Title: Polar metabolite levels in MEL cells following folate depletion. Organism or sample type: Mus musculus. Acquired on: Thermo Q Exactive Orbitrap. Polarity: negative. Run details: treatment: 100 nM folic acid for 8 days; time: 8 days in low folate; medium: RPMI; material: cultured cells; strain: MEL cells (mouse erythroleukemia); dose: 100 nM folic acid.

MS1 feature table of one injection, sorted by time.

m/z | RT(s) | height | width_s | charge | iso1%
128.971 | 439 | 3.0e4 | 18 | - | -
187.098 | 442 | 2.0e5 | 21 | - | -
240.111 | 442 | 9.3e4 | 18 | - | -
164.058 | 442 | 7.5e4 | 25 | - | -
290.100 | 442 | 7.1e4 | 9 | - | -
155.047 | 442 | 6.8e4 | 11 | - | -
151.026 | 442 | 6.7e4 | 9 | - | -
116.935 | 442 | 6.1e4 | 55 | - | -
261.006 | 442 | 5.3e4 | 25 | - | -
118.999 | 442 | 5.3e4 | 16 | - | -
242.177 | 442 | 4.8e4 | 37 | - | -
128.980 | 442 | 4.5e4 | 53 | - | -
160.062 | 442 | 4.1e4 | 11 | - | -
279.234 | 442 | 3.5e4 | 9 | - | -
170.083 | 442 | 3.5e4 | 11 | - | -
236.106 | 442 | 3.1e4 | 16 | - | -
365.056 | 442 | 2.7e4 | 9 | - | -
390.038 | 444 | 3.8e5 | 25 | - | -
194.992 | 444 | 2.7e5 | 74 | - | -
373.023 | 444 | 1.8e5 | 18 | - | -
130.999 | 444 | 1.1e5 | 76 | - | -
281.016 | 444 | 6.9e4 | 34 | - | -
365.085 | 444 | 6.7e4 | 11 | - | -
238.095 | 444 | 6.4e4 | 16 | - | -
166.997 | 444 | 6.0e4 | 23 | - | -
234.043 | 444 | 4.4e4 | 9 | - | -
455.099 | 444 | 4.2e4 | 14 | - | -
123.057 | 444 | 3.9e4 | 37 | - | -
353.037 | 444 | 3.9e4 | 25 | - | -
190.933 | 444 | 3.3e4 | 16 | - | -
179.057 | 444 | 3.2e4 | 14 | - | -
135.945 | 446 | 4.4e5 | 78 | - | -
784.156 | 446 | 3.9e5 | 18 | 1 | 32
213.002 | 446 | 1.9e5 | 69 | - | -
191.029 | 446 | 1.6e5 | 30 | - | -
191.011 | 446 | 1.6e5 | 25 | - | -
129.025 | 446 | 1.4e5 | 27 | - | -
256.992 | 446 | 1.0e5 | 71 | - | -
172.047 | 446 | 6.6e4 | 16 | - | -
191.108 | 446 | 5.9e4 | 21 | - | -
102.028 | 446 | 5.4e4 | 16 | - | -
309.173 | 446 | 5.4e4 | 62 | - | -
369.009 | 446 | 5.1e4 | 21 | - | -
343.030 | 446 | 4.5e4 | 60 | - | -
131.072 | 446 | 4.2e4 | 34 | - | -
166.044 | 446 | 4.2e4 | 48 | - | -
129.059 | 446 | 4.1e4 | 18 | - | -
238.128 | 446 | 4.0e4 | 9 | - | -
282.253 | 446 | 3.8e4 | 9 | - | -
191.090 | 446 | 3.8e4 | 18 | - | -
176.029 | 446 | 3.5e4 | 27 | - | -
389.986 | 446 | 3.1e4 | 9 | - | -
391.573 | 448 | 3.5e5 | 16 | 2 | 36
144.976 | 448 | 2.6e5 | 76 | - | -
293.998 | 448 | 1.5e5 | 21 | - | -
129.015 | 448 | 1.2e5 | 18 | - | -
126.905 | 448 | 1.0e5 | 14 | - | -
376.119 | 448 | 8.4e4 | 11 | - | -
115.053 | 448 | 8.3e4 | 11 | - | -
114.060 | 448 | 7.9e4 | 16 | - | -
387.019 | 448 | 7.9e4 | 71 | - | -
100.041 | 448 | 7.3e4 | 64 | - | -
325.069 | 448 | 7.1e4 | 18 | - | -
221.155 | 448 | 6.6e4 | 18 | - | -
142.051 | 448 | 6.2e4 | 115 | - | -
318.933 | 448 | 5.3e4 | 14 | - | -
129.068 | 448 | 4.4e4 | 57 | - | -
372.027 | 448 | 4.3e4 | 14 | - | -
400.075 | 448 | 4.3e4 | 32 | - | -
117.056 | 448 | 3.9e4 | 11 | - | -
230.079 | 448 | 3.8e4 | 11 | - | -
164.029 | 448 | 2.4e4 | 9 | - | -
390.050 | 451 | 2.6e5 | 53 | - | -
372.972 | 451 | 2.2e5 | 71 | - | -
129.015 | 451 | 1.2e5 | 9 | - | -
217.017 | 451 | 1.1e5 | 39 | - | -
389.054 | 451 | 8.2e4 | 34 | - | -
151.002 | 451 | 7.4e4 | 69 | - | -
119.067 | 451 | 7.1e4 | 16 | - | -
407.064 | 451 | 6.8e4 | 23 | - | -
112.041 | 451 | 6.1e4 | 44 | - | -
191.032 | 451 | 6.0e4 | 23 | - | -
74.025 | 451 | 5.7e4 | 74 | - | -
249.150 | 451 | 5.1e4 | 30 | - | -
120.973 | 451 | 4.9e4 | 18 | - | -
154.036 | 451 | 4.7e4 | 11 | - | -
94.984 | 451 | 4.6e4 | 9 | - | -
163.113 | 451 | 4.3e4 | 41 | - | -
140.036 | 451 | 4.1e4 | 37 | - | -
221.082 | 451 | 3.8e4 | 9 | - | -
213.016 | 451 | 3.5e4 | 14 | - | -
211.098 | 451 | 3.5e4 | 32 | - | -
129.030 | 451 | 3.0e4 | 9 | - | -
408.061 | 453 | 2.0e5 | 92 | - | -
392.049 | 453 | 1.5e5 | 71 | - | -
191.028 | 453 | 1.2e5 | 34 | - | -
326.189 | 453 | 1.1e5 | 71 | - | -
187.109 | 453 | 6.6e4 | 9 | - | -
228.052 | 453 | 6.6e4 | 18 | - | -
423.060 | 453 | 5.5e4 | 34 | - | -
